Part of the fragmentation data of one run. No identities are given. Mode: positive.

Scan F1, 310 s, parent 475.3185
Peak m/z,INTENSITY
117.0673,108
121.0395,105
139.0505,595
243.9968,102
249.0163,141
252.2417,128
413.2361,102
416.1077,118
423.1384,115
431.2155,105
453.1208,122
454.8133,128
473.3586,141
475.3177,999

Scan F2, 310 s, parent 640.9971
Peak m/z,INTENSITY
128.9874,749
166.0936,874
195.1258,649
245.9324,674
303.1234,749
329.0590,724
376.0706,699
467.2660,849
493.1780,649
555.1414,699
601.9950,999
603.0327,874
621.9987,949
639.2781,774

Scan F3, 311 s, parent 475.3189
Peak m/z,INTENSITY
82.9441,61
136.0615,99
139.0484,271
321.1224,46
395.2332,40
413.2345,217
414.2409,129
431.2478,383
432.2494,75
449.2589,999
450.2621,182
451.2522,54
467.2663,185
475.3174,205

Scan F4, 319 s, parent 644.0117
Peak m/z,INTENSITY
75.0437,136
99.9832,110
320.2619,100
320.8876,110
365.1647,96
419.7419,113
570.6466,113
578.8828,96
595.0415,103
599.1483,113
621.9946,136
640.4953,100
640.9924,143
644.0067,999

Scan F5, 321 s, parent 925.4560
Peak m/z,INTENSITY
140.0697,153
206.0978,165
294.0743,106
313.2740,721
314.2762,222
514.2946,222
532.3080,999
533.3021,190
562.3181,103
760.3754,94
906.4491,181
922.0155,346
923.0116,174
925.4567,684

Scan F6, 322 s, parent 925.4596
Peak m/z,INTENSITY
122.0597,157
140.0719,136
152.0705,85
170.0816,83
188.0925,127
294.0808,114
313.2749,999
314.2797,300
514.2899,111
532.3066,817
533.3050,415
562.3101,132
922.0135,313
925.4611,697

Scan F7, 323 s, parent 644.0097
Peak m/z,INTENSITY
137.0681,62
204.9983,72
228.0789,72
228.9785,60
268.9246,65
430.8235,74
455.9908,96
478.9792,67
479.5574,72
521.9962,62
602.0140,143
622.5405,65
641.0049,291
644.0090,999

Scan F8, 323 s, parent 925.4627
Peak m/z,INTENSITY
220.0364,198
247.9314,120
282.2768,133
313.2690,490
314.2768,191
453.9493,117
532.3027,999
533.3156,188
538.9721,130
738.3992,136
789.9824,130
863.0764,133
922.0008,584
923.0261,260

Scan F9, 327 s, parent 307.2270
Peak m/z,INTENSITY
79.0536,922
81.0695,999
91.0539,373
93.0693,922
95.0850,681
105.0700,270
107.0851,537
119.0852,358
121.1020,817
131.0857,318
133.1021,614
135.1157,247
147.1177,338
229.1938,243

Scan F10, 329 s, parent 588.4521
Peak m/z,INTENSITY
124.0283,28
171.1039,47
180.1097,30
214.1233,133
304.2169,271
304.7187,90
305.2192,27
307.2249,999
308.2289,99
446.3348,333
446.8371,191
447.3382,49

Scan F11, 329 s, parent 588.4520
Peak m/z,INTENSITY
171.1049,47
180.1099,27
214.1234,125
304.2173,220
304.7199,90
307.2257,999
308.2286,97
446.3358,290
446.8368,154
447.3396,57

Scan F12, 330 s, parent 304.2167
Peak m/z,INTENSITY
93.0692,53
111.0215,61
124.0282,164
134.9969,48
171.1038,198
180.1078,143
192.1152,70
214.1236,631
215.1288,66
265.1543,50
285.3043,72
295.2027,58
302.3081,128
304.2162,999

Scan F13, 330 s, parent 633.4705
Peak m/z,INTENSITY
307.2248,816
308.2277,209
325.2234,61
347.2192,202
348.2245,46
349.2353,999
350.2394,168
351.2409,28
467.3399,58
467.8474,34
488.3388,32
622.0299,37

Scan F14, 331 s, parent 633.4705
Peak m/z,INTENSITY
81.0690,36
233.9592,23
247.0876,31
305.1713,31
307.2256,999
308.2220,129
325.2274,125
325.7221,43
347.2139,103
348.2264,30
349.2341,832
350.2355,160
467.3409,24
494.0819,32

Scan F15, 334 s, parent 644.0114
Peak m/z,INTENSITY
135.1078,104
160.9969,100
226.0750,111
290.9265,107
299.9652,104
417.1244,114
477.3616,114
507.1518,107
580.9143,124
602.0176,235
641.0025,266
641.5187,197
642.0043,128
644.0147,999

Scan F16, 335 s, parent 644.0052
Peak m/z,INTENSITY
109.0969,82
172.9387,79
213.9684,93
271.0892,96
274.8978,73
317.0657,107
339.3095,73
385.1650,87
435.2990,82
527.3348,73
544.5599,73
557.3013,90
641.0004,172
644.0106,999

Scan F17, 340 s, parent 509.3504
Peak m/z,INTENSITY
183.1071,29
192.1096,75
201.1151,74
305.1819,29
325.1671,32
346.2273,999
346.6767,28
346.7291,399
347.2309,120
347.7249,36
365.1958,42
366.7426,26
425.2175,40
509.3571,36

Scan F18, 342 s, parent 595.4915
Peak m/z,INTENSITY
172.1126,29
181.1171,38
306.2322,204
306.7345,87
309.2406,999
310.2437,167
449.3582,172
449.8608,99
450.3600,37

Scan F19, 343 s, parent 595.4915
Peak m/z,INTENSITY
181.1156,25
306.2314,106
306.7336,52
309.2402,999
310.2420,188
449.3591,152
449.8621,46
450.3507,21

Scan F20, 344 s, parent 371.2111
Peak m/z,INTENSITY
86.8841,94
122.0711,66
147.1160,66
208.9284,66
247.9196,134
267.1631,268
269.1829,132
271.9343,100
285.1781,213
286.1781,151
309.2500,74
325.6694,70
349.0087,157
371.2138,999

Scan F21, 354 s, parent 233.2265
Peak m/z,INTENSITY
81.0675,145
86.0945,114
96.0928,111
107.0855,222
119.0839,77
121.0988,87
135.1176,155
136.1202,131
137.1354,138
150.9616,84
151.1544,135
191.9611,81
201.0399,84
233.2262,999

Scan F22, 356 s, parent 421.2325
Peak m/z,INTENSITY
86.0947,11
142.0921,13
146.9839,44
203.0440,42
221.0556,38
321.1088,15
321.1417,107
322.1405,15
355.2187,13
367.2234,17
406.7082,13
413.3767,13
419.2812,14
421.2319,999

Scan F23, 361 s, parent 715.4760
Peak m/z,INTENSITY
125.0206,21
329.2050,27
349.2341,163
350.2415,33
389.2301,999
390.2344,180
391.2373,36

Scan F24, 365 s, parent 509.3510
Peak m/z,INTENSITY
166.0388,28
192.1088,108
201.1147,32
256.1320,52
265.1494,28
307.1573,47
323.1884,29
346.2282,999
346.7307,457
347.2301,98
365.2000,31
366.7394,28
425.2198,51
509.3548,55

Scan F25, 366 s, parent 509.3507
Peak m/z,INTENSITY
120.0263,42
153.0320,34
183.1065,36
192.1093,101
201.1158,31
256.1349,54
265.1472,31
307.1600,65
346.2274,999
346.7290,510
347.2292,93
365.1983,37
425.2212,93
509.3512,56

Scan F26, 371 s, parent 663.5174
Peak m/z,INTENSITY
293.1770,38
299.2557,62
335.2553,999
336.2568,240
337.2688,70
349.2349,244
349.6536,42
350.2409,43
351.2487,198
352.2547,118
355.1090,45
412.2231,37
496.8872,67
524.5070,70

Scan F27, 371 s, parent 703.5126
Peak m/z,INTENSITY
331.2232,24
335.2550,197
336.2588,30
337.1081,104
391.2459,999
392.2487,214
393.2424,26

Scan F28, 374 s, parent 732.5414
Peak m/z,INTENSITY
184.0745,507
199.0272,95
260.0573,101
321.1367,89
327.1488,107
364.2820,107
379.9596,98
391.2447,999
392.2586,119
443.2011,95
523.2560,98
553.3820,104
572.3404,116
609.8324,104

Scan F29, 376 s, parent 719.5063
Peak m/z,INTENSITY
184.0793,20
240.0433,24
331.2260,26
350.7297,21
351.2494,111
352.2532,36
391.1771,38
391.2468,999
392.2536,251
393.2568,44

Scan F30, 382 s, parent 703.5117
Peak m/z,INTENSITY
150.0262,36
184.0704,53
224.0404,39
348.7551,53
351.2517,750
352.2303,37
352.2550,75
362.2812,50
367.2188,53
375.2510,999
376.2540,298
377.2580,37
566.5434,41
644.0144,78

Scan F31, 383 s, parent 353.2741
Peak m/z,INTENSITY
81.0685,69
110.1054,57
145.1022,74
149.1345,81
163.1517,61
187.1465,130
196.1094,84
261.2199,452
284.8125,59
286.1887,55
295.1944,81
331.3087,57
335.2712,67
351.2507,999

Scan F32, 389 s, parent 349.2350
Peak m/z,INTENSITY
105.0322,46
126.0555,43
151.0482,55
160.9866,53
201.0931,43
239.2237,36
260.0312,48
280.8878,68
317.3555,55
321.2855,46
347.1950,51
347.2322,71
347.2612,84
349.2373,999

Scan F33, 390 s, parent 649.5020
Peak m/z,INTENSITY
321.2400,999
322.2427,143
323.2493,23
351.2520,413
352.2559,97

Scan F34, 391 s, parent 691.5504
Peak m/z,INTENSITY
190.1299,37
348.2437,50
348.7440,22
351.2510,999
352.2550,217
353.2599,37
354.2616,129
354.7566,27
360.2750,22
363.2873,481
364.2913,102
518.3954,47
524.4073,78
524.9124,47

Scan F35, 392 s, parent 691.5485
Peak m/z,INTENSITY
351.2501,999
352.2534,190
354.2594,131
354.7646,67
360.2823,88
360.7822,47
363.2875,976
364.2901,177
365.2919,35
518.8956,33
524.4083,85
524.9146,63
525.4139,35
530.4269,40

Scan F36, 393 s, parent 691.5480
Peak m/z,INTENSITY
227.1181,36
321.2068,66
351.1817,40
351.2513,531
352.2548,183
354.2630,70
360.2810,56
363.2860,999
364.2927,214
392.2502,54
524.4104,50
524.9144,39
525.3820,52
525.4213,45

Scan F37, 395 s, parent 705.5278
Peak m/z,INTENSITY
331.2238,35
337.2726,103
338.2746,32
391.2457,999
392.2498,248
393.2461,22

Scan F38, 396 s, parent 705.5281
Peak m/z,INTENSITY
331.2256,20
337.2705,111
338.2728,23
391.2462,999
392.2489,208
393.2503,26

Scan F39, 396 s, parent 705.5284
Peak m/z,INTENSITY
337.2712,116
338.2724,29
391.2467,999
392.2498,225
393.2504,25
545.3785,23

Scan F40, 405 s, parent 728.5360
Peak m/z,INTENSITY
197.1200,24
206.1247,27
319.1919,23
337.2048,87
374.2581,363
374.7605,174
375.2628,43
377.2664,999
378.2690,154
551.3973,157
551.8988,125
552.4025,44

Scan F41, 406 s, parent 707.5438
Peak m/z,INTENSITY
350.2572,36
350.7642,22
353.2662,539
354.2684,130
355.2677,22
362.2622,24
377.2671,999
378.2713,238
379.2700,23
527.3971,34

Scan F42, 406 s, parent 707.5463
Peak m/z,INTENSITY
353.2666,443
354.2698,66
355.2672,29
377.1933,20
377.2661,999
378.2698,248
379.2715,35

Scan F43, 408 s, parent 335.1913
Peak m/z,INTENSITY
95.0868,766
116.9893,500
123.1130,599
133.0981,333
149.1253,333
183.1302,516
195.0299,366
295.1857,350
314.6797,533
317.1732,350
317.2412,350
333.1528,999
333.1972,583
333.2806,516

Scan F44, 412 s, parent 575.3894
Peak m/z,INTENSITY
81.0698,147
135.1159,57
201.0059,66
219.0167,57
330.2370,63
349.2071,167
360.2414,239
360.7483,86
390.2542,999
390.7535,472
391.2570,131
409.2299,280
410.2349,90
469.2471,157

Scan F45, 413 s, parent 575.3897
Peak m/z,INTENSITY
184.1168,33
193.1167,34
219.0196,49
226.1253,38
349.2023,62
350.2085,36
360.2444,178
360.7473,54
390.2546,999
390.7566,382
391.2540,74
391.7549,35
409.2290,97
469.2454,39

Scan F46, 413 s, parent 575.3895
Peak m/z,INTENSITY
81.0677,59
95.0861,91
219.0172,127
226.1208,69
330.2288,81
330.7319,53
349.2043,151
360.2502,69
360.7478,57
390.2533,999
390.7539,433
391.2573,96
392.2522,75
409.2244,149

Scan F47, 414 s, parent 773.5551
Peak m/z,INTENSITY
393.2622,999
394.2663,255
395.2644,29
403.2293,21
403.2825,753
404.2848,162

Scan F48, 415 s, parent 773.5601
Peak m/z,INTENSITY
80.0478,25
184.0746,36
389.2997,30
393.2612,999
394.2638,176
394.3346,26
395.2774,26
403.2830,298
404.2862,116
405.2944,101
445.2036,22
472.7727,24
523.7343,26
550.4876,23

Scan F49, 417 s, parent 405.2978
Peak m/z,INTENSITY
84.0797,111
125.0688,44
152.9697,46
241.0211,46
264.2685,48
277.2220,46
309.1429,50
313.0771,71
341.2437,50
369.2347,57
384.2523,48
403.2519,77
403.2820,500
405.2996,999

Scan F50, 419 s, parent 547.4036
Peak m/z,INTENSITY
104.1085,152
140.0673,82
291.0516,48
293.1784,129
311.1885,999
312.1891,113
329.2003,641
330.2074,107
334.2117,81
391.3176,50
405.2041,45
487.2854,70
521.2488,62
545.3630,47

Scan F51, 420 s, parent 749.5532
Peak m/z,INTENSITY
379.2830,405
380.2866,68
391.2455,29
393.2626,999
394.2672,215
395.2664,31

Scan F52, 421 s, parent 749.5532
Peak m/z,INTENSITY
379.2408,28
379.2828,356
380.2859,71
393.1838,25
393.2601,999
394.2661,245
395.2707,37

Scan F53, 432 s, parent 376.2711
Peak m/z,INTENSITY
81.0679,104
83.0839,78
93.0696,131
111.1139,75
121.0988,83
123.1187,92
155.0228,98
177.1036,98
189.1198,72
245.1618,101
339.2192,313
340.2295,239
341.3121,78
376.2731,999

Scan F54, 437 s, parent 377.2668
Peak m/z,INTENSITY
83.0498,47
103.0397,51
109.1011,33
125.0197,40
151.0582,43
160.0827,38
180.1796,43
195.1181,35
332.2095,33
337.2062,39
346.3754,33
361.2642,33
375.3301,44
377.2648,999

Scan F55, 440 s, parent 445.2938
Peak m/z,INTENSITY
99.0701,38
143.0783,35
147.1176,31
156.1408,37
164.9355,43
184.9504,34
197.1166,37
264.9667,31
338.7021,31
341.2013,31
355.0360,34
361.1891,51
428.3747,37
445.2951,999

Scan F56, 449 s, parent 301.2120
Peak m/z,INTENSITY
84.0887,26
85.0829,28
95.0833,29
98.1029,25
101.0639,26
153.1161,28
163.1383,25
171.1245,23
240.2428,32
257.2538,70
258.2520,247
259.2534,26
276.2594,85
301.2125,999

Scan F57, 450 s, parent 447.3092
Peak m/z,INTENSITY
149.1327,35
174.9456,37
191.1762,31
201.1669,31
212.0371,33
216.0462,35
234.2098,34
265.2502,29
270.8623,29
313.1780,29
318.8072,35
387.2505,43
419.1804,38
447.3109,999

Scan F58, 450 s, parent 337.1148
Peak m/z,INTENSITY
84.0797,576
165.1186,339
182.8726,305
210.8888,288
236.1748,288
331.2136,999
335.3071,406

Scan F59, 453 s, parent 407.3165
Peak m/z,INTENSITY
95.0455,84
119.0821,90
155.0090,88
219.2193,86
221.1736,71
266.1734,64
339.2231,279
340.2258,126
357.2328,208
389.2530,73
398.7986,73
405.1724,92
405.2921,191
407.3153,999

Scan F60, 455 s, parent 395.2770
Peak m/z,INTENSITY
132.1022,23
144.1008,28
215.1787,30
274.2599,20
280.2660,20
313.2479,39
327.2252,131
340.2007,22
353.2831,42
354.2875,20
377.3247,20
393.2646,78
393.3373,65
395.2727,999

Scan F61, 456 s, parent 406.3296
Peak m/z,INTENSITY
111.0791,30
184.0735,97
187.1480,31
311.3680,32
334.3617,31
339.2304,188
340.2242,60
357.2297,82
360.3282,108
361.3215,40
399.3608,37
404.3102,36
404.7683,33
406.3311,999

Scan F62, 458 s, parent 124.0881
Peak m/z,INTENSITY
116.9689,54
124.0875,999

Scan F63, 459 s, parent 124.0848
Peak m/z,INTENSITY
105.0313,40
115.9644,79
116.9732,36
124.0861,999

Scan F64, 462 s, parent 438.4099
Peak m/z,INTENSITY
150.1322,61
161.1328,67
162.1242,67
243.1285,109
267.2415,97
300.2859,97
301.0752,61
327.2171,82
357.2305,61
381.7513,109
436.2732,106
436.3596,88
436.4029,109
438.4112,999

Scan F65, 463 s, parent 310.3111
Peak m/z,INTENSITY
75.0442,465
97.1027,689
109.1019,706
111.0798,999
111.1162,741
121.1043,982
149.1328,448
171.1390,482
186.1526,534
236.2143,448
242.8493,568
256.2873,620
275.2811,672
293.2807,655

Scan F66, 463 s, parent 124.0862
Peak m/z,INTENSITY
74.9347,50
124.0866,999

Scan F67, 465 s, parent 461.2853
Peak m/z,INTENSITY
93.0673,38
109.0973,61
195.0009,41
259.2458,38
302.8678,54
385.2664,38
401.2705,108
402.2710,79
445.4572,43
458.2101,36
458.3505,46
458.9710,57
459.3421,46
461.2879,999

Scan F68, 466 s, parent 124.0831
Peak m/z,INTENSITY
83.0601,128
108.0414,33
115.9593,39
116.9760,33
124.0869,999

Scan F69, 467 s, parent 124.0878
Peak m/z,INTENSITY
84.9455,36
115.9639,66
124.0859,999

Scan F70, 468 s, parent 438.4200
Peak m/z,INTENSITY
120.0808,780
145.0977,731
162.9030,536
164.1317,682
172.0298,560
193.9115,512
207.0979,560
253.2604,999
268.2161,585
296.8132,682
300.0244,682
356.2596,731
377.2746,780
430.2992,780

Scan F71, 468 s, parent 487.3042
Peak m/z,INTENSITY
81.0691,121
101.1013,89
144.0692,96
157.1028,83
201.0755,77
226.9504,64
243.0598,70
313.2778,70
352.2121,64
381.7624,80
427.2892,166
485.3669,214
485.4090,86
487.3041,999

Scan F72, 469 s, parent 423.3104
Peak m/z,INTENSITY
111.1182,64
155.0004,53
158.9641,72
177.9967,48
191.1770,57
233.0766,50
255.2123,50
267.2768,50
293.1170,70
307.0925,50
321.1444,61
419.0043,75
421.2307,79
423.3098,999

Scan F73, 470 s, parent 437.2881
Peak m/z,INTENSITY
81.0667,28
109.0975,33
162.1303,33
190.1618,32
195.7640,34
213.1853,27
216.0147,28
217.0615,32
296.2748,41
341.2987,41
377.2382,28
377.2613,39
392.3984,27
437.2887,999

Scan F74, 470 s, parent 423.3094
Peak m/z,INTENSITY
95.0887,62
118.9121,65
138.0612,90
145.0860,65
172.0412,86
191.1687,83
197.0029,76
205.1966,74
221.1099,49
270.2258,53
280.1108,51
301.2133,53
359.2078,53
423.3081,999

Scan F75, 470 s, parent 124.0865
Peak m/z,INTENSITY
83.0619,58
98.8953,56
115.9683,54
116.9729,47
124.0852,999

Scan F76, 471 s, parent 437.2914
Peak m/z,INTENSITY
96.0788,491
130.9871,421
150.1264,754
162.1005,421
162.1286,999
176.1277,526
179.1111,438
184.8846,508
224.8870,473
253.1717,526
253.8808,456
267.2488,596
321.1505,543
431.8503,526

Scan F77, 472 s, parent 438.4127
Peak m/z,INTENSITY
101.0607,82
111.0465,106
162.1308,191
176.1434,94
257.1210,103
263.1664,73
287.2584,112
299.2614,112
322.8419,71
383.7898,88
391.0518,82
398.0119,82
399.2882,73
438.4095,999

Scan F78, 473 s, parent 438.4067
Peak m/z,INTENSITY
81.0694,41
136.1073,44
184.8912,39
187.1454,49
352.9892,39
353.3052,39
364.3851,39
368.7966,41
398.8263,42
417.0072,37
419.3732,54
422.0954,39
436.3934,52
438.4111,999

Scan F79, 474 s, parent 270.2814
Peak m/z,INTENSITY
95.0828,75
100.1192,85
161.0954,72
184.8864,59
189.1173,62
191.1851,88
218.1132,78
233.0808,65
270.2816,999

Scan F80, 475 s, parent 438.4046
Peak m/z,INTENSITY
152.1053,69
154.9381,49
158.9618,49
183.0457,71
185.8977,62
190.1640,56
207.1798,49
261.8949,47
305.9590,47
365.2814,47
371.8282,52
377.1605,45
422.4048,47
438.4109,999

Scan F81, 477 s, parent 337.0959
Peak m/z,INTENSITY
140.0654,444
154.0842,610
186.8756,694
197.9288,666
210.1132,832
213.1865,500
227.2520,999
253.0754,444
276.2419,500
308.9091,749
312.1189,610
317.3032,888
335.0290,555
335.2307,472

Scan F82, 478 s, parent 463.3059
Peak m/z,INTENSITY
95.0832,70
155.0143,57
161.1334,92
184.0711,65
198.0730,62
225.0402,65
282.1377,90
285.8097,60
287.7550,62
379.8552,67
423.2664,75
453.8167,57
461.3344,80
463.3014,999

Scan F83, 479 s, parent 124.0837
Peak m/z,INTENSITY
78.0335,24
83.0605,54
84.0537,36
109.0528,37
115.9613,54
124.0867,999

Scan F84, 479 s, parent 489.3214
Peak m/z,INTENSITY
93.0704,71
106.9427,55
135.1162,86
158.9674,93
176.9983,57
277.1347,57
284.9775,57
346.7526,64
397.3773,60
429.3057,62
443.4103,108
487.2938,57
487.3543,91
489.3177,999

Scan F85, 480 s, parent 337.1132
Peak m/z,INTENSITY
216.8641,593
218.9336,718
240.2308,687
264.2478,593
267.1599,687
308.8916,656
317.2906,593
335.2342,999

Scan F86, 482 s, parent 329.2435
Peak m/z,INTENSITY
85.1038,52
91.0719,53
117.0917,35
125.0908,36
126.1034,42
128.1044,37
149.0899,37
285.2754,121
286.2856,134
287.2832,65
304.2893,46
313.2425,36
325.1130,33
329.2437,999

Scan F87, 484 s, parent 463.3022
Peak m/z,INTENSITY
89.0596,64
126.0230,96
185.9949,61
208.9627,64
223.0829,78
268.9608,67
281.0328,61
284.7925,61
294.3033,75
359.2105,90
403.2909,67
426.3391,67
461.2530,67
463.3052,999

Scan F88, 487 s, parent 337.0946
Peak m/z,INTENSITY
80.9452,188
82.9465,218
136.8837,176
149.1379,109
158.1043,121
163.1022,145
169.1287,139
200.9549,127
256.2547,103
296.3350,164
298.3084,999
320.1166,127
321.1447,139

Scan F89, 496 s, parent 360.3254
Peak m/z,INTENSITY
107.9662,56
158.9760,45
162.9096,74
190.9011,106
218.9073,56
225.8804,69
226.9529,210
235.8891,48
248.2472,64
315.1397,42
356.8164,50
360.3283,999

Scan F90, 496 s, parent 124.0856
Peak m/z,INTENSITY
83.0567,49
124.0872,999

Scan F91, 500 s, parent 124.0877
Peak m/z,INTENSITY
84.0649,30
102.9552,28
124.0865,999

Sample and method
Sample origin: Homo sapiens
Instrument: impact
Extract: ethanol-water (9:1)
Material: feces
Time: day 6
Method: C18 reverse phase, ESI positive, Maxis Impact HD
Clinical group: healthy
Title: Malawi Legume Study
Keywords: Stool, metabolomics
